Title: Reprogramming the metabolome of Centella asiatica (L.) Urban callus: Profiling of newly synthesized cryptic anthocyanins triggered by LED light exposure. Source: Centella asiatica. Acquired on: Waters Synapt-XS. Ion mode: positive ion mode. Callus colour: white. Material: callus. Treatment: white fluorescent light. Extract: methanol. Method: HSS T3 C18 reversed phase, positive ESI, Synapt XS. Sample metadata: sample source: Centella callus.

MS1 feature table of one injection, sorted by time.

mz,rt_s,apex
336.872,46,1.1e3
236.925,46,8.3e2
364.822,46,1.1e3
212.861,47,3.8e3
196.885,47,1.8e3
214.858,47,9.5e2
280.854,47,9.2e2
190.928,47,2.0e3
494.852,47,1.4e3
274.896,47,1.1e4
258.920,47,3.9e3
358.866,47,2.3e3
442.833,47,2.1e3
510.827,47,2.0e3
426.858,47,2.0e3
342.889,47,1.7e3
526.801,47,1.3e3
410.883,47,1.0e3
122.934,47,9.3e2
242.945,47,9.0e2
290.870,48,1.0e4
206.903,48,3.9e3
208.901,48,9.6e2
212.870,48,6.1e3
164.087,48,2.8e3
196.895,48,2.6e3
364.829,48,1.2e3
214.868,48,1.1e3
174.910,48,9.8e2
448.794,48,8.7e2
432.821,48,8.1e2
264.868,49,2.1e3
266.864,49,9.5e2
232.007,49,1.4e3
194.049,49,1.1e3
251.052,49,1.2e4
235.077,49,6.1e3
335.019,49,1.1e3
319.044,49,1.0e3
213.093,49,2.6e4
189.176,50,1.1e4
197.117,50,4.7e3
387.218,50,3.1e3
371.243,50,1.9e3
338.214,50,1.5e3
175.134,50,1.5e5
349.258,50,6.8e3
156.090,50,2.2e3
158.105,50,1.2e3
246.201,50,2.1e3
184.089,51,2.0e3
188.191,51,1.3e3
147.089,51,2.8e4
185.048,51,1.0e4
223.007,51,3.0e3
207.032,51,2.4e3
130.060,51,1.3e3
169.072,51,2.0e3
270.224,52,1.0e4
148.073,52,6.4e3
189.151,52,3.4e3
271.092,52,1.3e3
258.132,53,1.9e3
176.118,54,9.7e3
214.077,54,6.3e3
261.058,54,8.9e2
215.037,54,8.8e2
159.090,54,6.2e3
198.113,54,3.4e3
235.042,54,1.2e3
279.071,54,1.1e3
263.107,55,1.2e3
156.090,55,1.2e3
219.045,55,1.4e5
203.070,55,7.3e4
175.134,55,1.6e4
249.058,55,1.1e4
180.102,55,5.0e3
233.083,55,3.4e3
342.168,55,2.3e3
381.111,55,6.5e3
325.139,55,5.5e3
289.115,55,1.8e3
365.136,55,1.7e3
271.100,55,1.6e3
360.180,55,1.3e3
282.111,55,1.9e3
200.062,55,9.6e2
290.100,56,2.0e3
304.187,56,9.0e2
186.139,56,9.0e2
379.095,56,1.4e3
260.075,57,8.9e3
204.103,57,3.0e3
244.099,57,1.8e3
373.214,57,8.4e2
267.036,57,1.2e3
229.078,57,2.2e4
213.102,57,6.0e3
403.206,57,1.7e3
191.119,58,5.0e5
174.091,58,1.1e4
173.106,58,2.5e3
191.320,58,1.3e3
419.180,58,8.6e2
263.146,58,8.6e2
162.090,58,1.4e3
276.141,58,1.2e3
203.168,59,6.6e3
455.155,59,2.6e3
340.153,59,1.7e3
235.112,59,1.2e3
276.070,59,9.6e2
543.178,59,3.4e3
490.218,59,2.0e3
176.119,59,1.2e3
527.203,59,1.2e3
286.116,59,1.9e4
360.181,59,1.4e4
404.210,59,2.4e3
522.248,59,9.6e2
446.225,59,9.1e2
458.225,59,8.8e3
476.237,59,6.4e3
204.104,59,5.9e3
238.113,59,4.3e3
325.140,59,3.9e3
222.116,59,1.6e3
186.092,59,1.3e3
504.233,59,9.8e2
363.100,59,3.0e3
342.167,59,2.3e3
293.123,59,2.3e3
525.168,59,1.4e3
217.100,59,1.4e3
219.116,59,1.4e3
291.154,59,1.2e3
258.167,59,1.1e3
277.126,59,1.1e3
209.121,59,9.0e2
442.229,60,2.1e3
478.199,60,2.0e3
174.101,60,2.3e3
622.308,60,2.0e3
460.243,60,8.4e4
384.184,60,1.7e3
146.105,60,1.2e3
349.164,60,1.1e3
305.052,61,8.6e2
332.162,61,8.3e2
235.139,61,1.3e4
381.112,61,7.8e4
360.181,61,1.5e4
707.280,62,1.4e3
490.219,62,9.1e2
233.133,62,1.4e4
365.137,63,2.4e4
175.133,63,9.0e3
432.207,63,1.2e3
362.130,63,8.6e2
533.201,63,8.1e2
308.117,63,2.2e4
147.089,63,1.4e3
219.046,64,2.2e3
346.076,64,1.3e3
158.105,64,1.1e3
362.126,64,9.3e2
354.138,64,8.1e2
525.210,64,8.8e2
243.011,64,9.0e2
203.070,65,1.1e3
192.104,65,1.0e3
172.075,66,1.1e4
190.088,66,1.9e3
361.184,67,1.9e3
557.168,68,1.1e3
216.038,70,9.0e2
231.011,70,3.0e4
215.034,71,1.5e4
210.079,71,1.6e4
193.051,71,2.5e3
232.013,71,1.8e3
233.010,71,2.2e3
407.072,71,2.1e3
310.139,73,1.1e3
174.101,77,8.5e2
543.184,78,9.8e2
543.177,78,9.1e2
460.242,79,9.7e3
158.101,82,9.0e2
348.100,84,2.4e3
284.121,84,1.1e3
172.075,85,7.2e3
190.087,85,1.2e3
175.124,86,1.7e4
231.009,86,4.0e3
150.070,86,2.3e3
215.034,87,2.6e3
148.055,89,4.9e3
193.051,96,1.2e3
210.080,96,8.8e3
322.103,96,1.7e3
308.117,97,7.8e3
216.114,98,9.4e2
234.136,99,1.1e3
233.133,100,1.1e4
279.117,101,1.1e3
524.242,106,2.1e3
288.132,108,8.4e2
190.087,109,1.0e3
174.091,111,8.4e2
162.072,122,4.6e3
158.106,122,1.7e3
233.133,125,3.0e3
188.072,126,1.2e3
182.097,130,1.9e4
165.069,130,1.8e3
279.117,132,1.3e3
259.115,137,9.1e2
332.162,137,2.2e3
226.173,156,1.2e3
235.139,156,1.9e4
332.162,158,1.8e3
226.148,160,8.5e2
340.225,163,4.5e3
226.148,173,3.8e3
201.104,173,8.2e2
231.105,173,3.0e3
254.183,180,1.7e3
263.092,180,8.7e2
241.175,191,2.1e3
221.111,195,8.8e2
212.121,200,1.4e3
226.174,201,5.4e3
185.108,204,9.6e2
184.076,210,1.9e3
160.121,211,4.1e3
284.123,211,1.6e3
176.107,211,1.5e3
328.154,211,8.9e2
268.126,212,1.0e4
185.108,212,2.1e3
422.249,212,8.4e2
209.147,212,4.2e3
334.189,212,1.7e3
226.176,213,5.0e4
212.121,213,4.2e3
195.093,213,1.6e3
199.125,213,1.4e3
255.119,213,1.1e3
294.181,213,1.7e3
362.116,213,1.6e3
234.117,213,1.4e3
189.140,213,1.2e3
162.072,213,8.9e2
270.179,213,8.7e2
247.150,213,1.1e3
298.137,213,1.1e3
230.133,213,9.8e2
155.095,223,2.0e3
255.186,226,1.4e3
254.183,227,1.0e4
279.117,237,1.3e3
279.117,250,1.3e3
226.174,251,1.3e3
224.147,251,8.4e2
254.183,268,8.5e3
312.155,271,9.9e2
275.133,275,2.9e3
253.149,275,1.1e3
270.178,276,2.0e3
344.127,281,2.8e3
259.151,283,8.3e2
374.140,284,3.4e3
251.171,287,1.8e3
418.243,289,1.2e3
166.101,290,2.0e5
120.091,290,4.5e3
149.072,290,1.2e3
168.106,291,9.6e2
460.221,293,1.4e3
254.183,294,7.4e4
371.271,294,3.4e3
195.129,294,3.0e3
251.171,296,1.2e3
279.117,303,1.3e3
347.174,303,1.8e3
245.116,304,1.3e3
281.174,305,9.8e2
298.140,305,8.5e2
311.150,306,8.9e2
256.199,309,1.4e3
418.171,310,3.9e3
199.124,315,2.5e3
347.127,318,1.6e3
342.169,323,2.5e3
311.150,324,8.5e2
391.121,326,1.4e3
322.155,327,5.2e3
169.112,332,9.0e3
472.190,333,1.2e3
611.233,336,3.6e3
606.276,336,1.3e3
391.120,340,1.1e3
434.260,343,1.2e3
434.263,343,1.3e3
245.117,343,5.0e3
181.113,343,1.5e3
525.190,344,2.2e3
231.070,345,1.6e4
317.111,345,1.6e4
249.082,345,6.7e3
608.224,345,1.1e3
312.155,345,3.9e4
227.123,345,3.0e4
543.219,345,3.6e3
333.088,345,2.2e3
356.178,345,2.1e3
521.244,346,6.2e3
215.121,348,1.4e3
361.191,349,1.3e3
357.244,351,6.0e3
361.187,351,8.2e2
209.110,352,8.5e2
386.179,354,2.4e3
544.223,355,9.1e2
522.248,355,9.7e2
232.074,356,1.6e3
277.116,356,4.8e3
589.249,356,9.7e2
497.157,357,1.5e4
543.219,357,4.5e3
213.058,357,1.8e3
290.112,357,1.6e3
339.100,357,1.3e3
479.146,357,2.0e4
461.134,357,5.7e3
357.113,357,2.6e3
443.120,357,2.0e3
206.063,357,1.9e3
522.245,357,1.3e3
228.126,358,3.0e3
453.237,358,7.2e3
162.072,358,1.7e3
220.137,358,1.2e4
203.157,360,8.4e2
247.189,361,9.1e2
242.208,361,1.3e3
201.141,362,1.2e3
472.179,368,1.9e3
247.151,368,1.7e3
357.245,369,3.4e3
385.253,375,1.9e3
188.087,377,3.8e4
228.155,377,1.0e3
170.075,377,8.6e2
205.116,378,5.1e4
543.266,378,4.8e4
472.179,379,1.3e3
454.233,382,1.4e3
285.122,383,8.2e2
285.159,383,9.0e2
361.141,383,1.4e4
303.135,383,1.3e4
321.145,383,1.0e4
231.070,383,6.1e3
249.082,383,2.6e3
377.117,383,1.4e3
339.158,384,6.9e3
181.102,384,9.8e2
203.157,385,9.6e2
270.216,386,1.0e3
355.133,388,1.7e3
329.210,388,1.7e3
163.053,388,1.2e3
261.146,388,8.4e2
454.233,389,2.2e3
392.183,389,2.0e3
215.159,391,1.5e4
197.146,391,1.5e3
408.164,391,3.3e3
247.133,393,1.5e3
247.136,393,1.4e3
362.146,394,1.9e3
229.138,395,2.5e3
304.137,395,2.4e3
502.193,395,9.0e2
266.137,396,1.1e3
322.150,396,1.3e3
356.187,396,1.5e4
249.083,396,3.1e3
677.309,396,1.3e3
339.158,396,6.0e3
285.122,396,1.0e3
303.135,397,1.8e4
361.141,397,1.5e4
321.145,397,1.0e4
231.070,397,7.2e3
377.117,397,1.6e3
199.114,397,9.0e2
